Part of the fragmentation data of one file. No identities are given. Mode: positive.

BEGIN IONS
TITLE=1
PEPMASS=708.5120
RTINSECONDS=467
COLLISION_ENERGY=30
226.849 31
251.047 32
327.078 278
383.140 321
439.203 280
495.265 684
551.328 455
607.390 210
663.453 679
708.510 999
END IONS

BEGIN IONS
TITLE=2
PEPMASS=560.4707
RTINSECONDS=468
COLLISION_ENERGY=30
226.838 373
226.844 514
226.848 999
226.851 965
226.856 658
560.471 279
END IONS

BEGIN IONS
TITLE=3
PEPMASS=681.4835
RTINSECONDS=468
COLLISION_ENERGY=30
226.850 999
664.455 147
END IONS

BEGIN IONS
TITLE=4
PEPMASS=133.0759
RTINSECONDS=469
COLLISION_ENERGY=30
45.034 87
72.081 284
89.060 121
110.060 33
133.076 999
END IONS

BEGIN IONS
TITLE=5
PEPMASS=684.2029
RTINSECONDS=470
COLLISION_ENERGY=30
73.047 231
76.023 52
91.057 370
114.073 74
149.045 100
167.055 116
221.084 64
225.043 193
226.835 62
226.837 109
226.840 151
226.845 350
226.849 462
226.853 320
226.856 237
226.859 206
226.863 71
239.095 93
283.031 51
285.010 135
299.061 88
341.018 54
355.070 157
359.029 353
418.995 56
429.089 252
684.203 999
END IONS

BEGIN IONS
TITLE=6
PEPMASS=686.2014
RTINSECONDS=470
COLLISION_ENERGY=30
73.047 332
91.057 199
226.854 779
361.026 192
686.202 999
END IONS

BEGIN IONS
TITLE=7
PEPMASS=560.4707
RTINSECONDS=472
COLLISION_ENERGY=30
226.840 227
226.845 999
226.856 341
226.862 187
560.471 294
END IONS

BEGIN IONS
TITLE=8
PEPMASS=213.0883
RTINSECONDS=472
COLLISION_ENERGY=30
170.084 171
198.079 999
END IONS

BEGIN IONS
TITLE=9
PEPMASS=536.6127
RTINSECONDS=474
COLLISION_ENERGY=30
226.843 137
226.846 277
226.859 102
226.863 52
298.347 53
536.614 999
END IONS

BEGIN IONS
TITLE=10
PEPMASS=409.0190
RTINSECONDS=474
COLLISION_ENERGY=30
123.044 42
147.044 38
161.039 38
163.018 79
203.049 51
213.033 33
215.013 48
216.992 46
226.845 186
226.854 69
229.029 170
229.050 52
235.003 63
245.045 96
257.044 999
258.052 38
287.055 80
301.013 50
319.024 64
391.009 107
409.020 256
END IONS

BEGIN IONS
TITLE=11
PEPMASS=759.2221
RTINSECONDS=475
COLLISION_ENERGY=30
91.057 232
149.045 143
167.055 155
225.042 88
226.835 100
226.839 233
226.842 368
226.845 506
226.848 579
226.852 545
226.857 382
226.860 281
226.864 120
239.095 77
299.062 258
300.062 173
344.975 69
345.976 67
360.028 76
504.109 77
759.223 999
END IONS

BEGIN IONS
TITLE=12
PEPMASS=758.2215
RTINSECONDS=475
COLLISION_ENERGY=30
91.057 202
114.073 65
149.045 150
167.055 170
221.084 71
225.043 156
226.825 39
226.831 51
226.836 71
226.838 137
226.843 282
226.846 324
226.849 351
226.853 293
226.856 282
226.859 129
226.862 86
239.095 104
281.051 127
285.010 88
299.062 342
344.976 98
355.070 66
359.028 160
415.037 73
429.089 60
503.108 133
758.222 999
END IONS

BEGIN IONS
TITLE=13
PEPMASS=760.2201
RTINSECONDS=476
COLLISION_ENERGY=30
91.057 160
149.045 136
167.055 120
226.848 999
299.062 187
300.063 132
505.106 136
760.223 791
END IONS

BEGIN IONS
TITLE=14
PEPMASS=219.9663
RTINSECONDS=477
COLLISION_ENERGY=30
172.116 999
END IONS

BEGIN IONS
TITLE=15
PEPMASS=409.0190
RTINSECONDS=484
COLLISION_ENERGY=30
137.039 33
161.039 62
163.018 79
187.054 33
189.034 33
203.049 51
213.034 35
215.013 47
216.992 42
226.842 60
226.846 61
226.849 74
226.854 60
226.857 43
229.029 206
229.049 43
231.044 34
235.003 55
245.044 104
257.044 999
287.055 76
301.014 46
319.024 85
391.009 150
409.020 307
END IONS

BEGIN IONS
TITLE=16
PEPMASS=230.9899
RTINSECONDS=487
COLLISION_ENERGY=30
188.070 207
190.086 999
216.089 609
226.857 292
END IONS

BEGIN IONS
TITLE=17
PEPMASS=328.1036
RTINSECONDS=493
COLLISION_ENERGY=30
62.060 108
188.967 98
215.978 176
226.847 266
272.041 214
328.103 999
END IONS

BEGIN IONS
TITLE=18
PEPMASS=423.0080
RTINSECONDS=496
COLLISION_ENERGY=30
124.991 338
143.002 513
161.012 308
186.992 244
205.002 337
226.847 999
226.856 383
248.992 237
404.998 381
423.008 523
END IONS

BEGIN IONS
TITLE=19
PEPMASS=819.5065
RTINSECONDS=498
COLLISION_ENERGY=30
111.055 336
157.061 969
226.833 125
226.850 999
END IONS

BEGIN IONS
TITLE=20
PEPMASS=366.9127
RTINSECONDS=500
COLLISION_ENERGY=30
174.092 317
186.092 346
216.102 180
226.851 999
227.095 135
262.902 134
320.113 314
338.124 256
366.912 523
END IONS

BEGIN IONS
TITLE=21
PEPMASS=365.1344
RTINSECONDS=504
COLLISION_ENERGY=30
174.091 64
202.086 88
226.841 101
226.845 248
226.849 159
226.857 106
229.097 88
230.105 90
231.113 157
365.135 999
END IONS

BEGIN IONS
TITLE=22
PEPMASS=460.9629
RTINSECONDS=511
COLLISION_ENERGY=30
226.842 690
226.860 447
442.952 261
460.963 999
END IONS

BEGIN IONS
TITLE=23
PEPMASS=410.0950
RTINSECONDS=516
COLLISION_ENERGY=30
226.852 470
257.044 306
258.048 601
410.094 999
END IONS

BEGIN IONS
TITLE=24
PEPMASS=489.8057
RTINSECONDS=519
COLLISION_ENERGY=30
226.836 330
226.854 999
END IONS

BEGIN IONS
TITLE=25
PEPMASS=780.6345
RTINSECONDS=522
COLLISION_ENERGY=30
104.107 463
132.102 122
226.848 647
780.633 999
END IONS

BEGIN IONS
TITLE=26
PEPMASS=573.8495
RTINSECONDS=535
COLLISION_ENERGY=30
513.818 999
END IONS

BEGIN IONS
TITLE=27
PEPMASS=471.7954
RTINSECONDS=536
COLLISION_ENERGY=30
226.851 999
END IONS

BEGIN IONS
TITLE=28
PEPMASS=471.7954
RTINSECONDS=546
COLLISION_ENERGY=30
57.070 310
116.053 466
172.115 518
226.850 999
END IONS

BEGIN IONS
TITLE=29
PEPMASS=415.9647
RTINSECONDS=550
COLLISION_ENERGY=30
223.938 214
226.850 999
415.964 212
END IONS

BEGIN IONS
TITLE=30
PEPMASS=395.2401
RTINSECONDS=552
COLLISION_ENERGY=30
226.847 760
395.244 999
END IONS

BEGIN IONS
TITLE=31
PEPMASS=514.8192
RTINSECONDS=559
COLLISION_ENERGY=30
89.006 270
143.016 351
226.841 791
226.857 999
329.215 381
486.824 503
END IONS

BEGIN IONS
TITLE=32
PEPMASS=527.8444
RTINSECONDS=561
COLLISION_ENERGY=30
89.060 192
226.853 999
END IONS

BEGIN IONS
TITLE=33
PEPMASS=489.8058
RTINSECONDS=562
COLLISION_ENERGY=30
226.841 999
226.857 975
END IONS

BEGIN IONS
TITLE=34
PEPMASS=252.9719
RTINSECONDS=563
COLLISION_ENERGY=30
133.065 161
133.076 137
194.092 122
226.850 414
226.856 265
252.972 999
END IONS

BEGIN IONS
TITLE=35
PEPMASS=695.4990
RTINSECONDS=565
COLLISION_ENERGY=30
226.837 269
226.855 999
439.204 157
440.207 171
495.266 176
496.269 387
552.332 277
664.456 765
695.502 486
END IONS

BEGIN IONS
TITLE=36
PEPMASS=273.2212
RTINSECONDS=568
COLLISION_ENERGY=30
203.143 137
226.853 261
255.174 184
273.221 999
END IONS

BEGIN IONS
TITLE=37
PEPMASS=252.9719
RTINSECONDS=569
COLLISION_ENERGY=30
133.065 208
226.842 170
252.972 999
END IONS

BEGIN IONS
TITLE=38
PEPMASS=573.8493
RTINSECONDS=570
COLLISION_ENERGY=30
226.849 999
END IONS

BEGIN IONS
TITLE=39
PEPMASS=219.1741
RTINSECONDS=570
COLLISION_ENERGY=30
203.143 129
219.174 999
END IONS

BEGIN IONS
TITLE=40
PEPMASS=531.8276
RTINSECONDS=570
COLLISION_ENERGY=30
105.000 529
226.848 999
226.865 153
END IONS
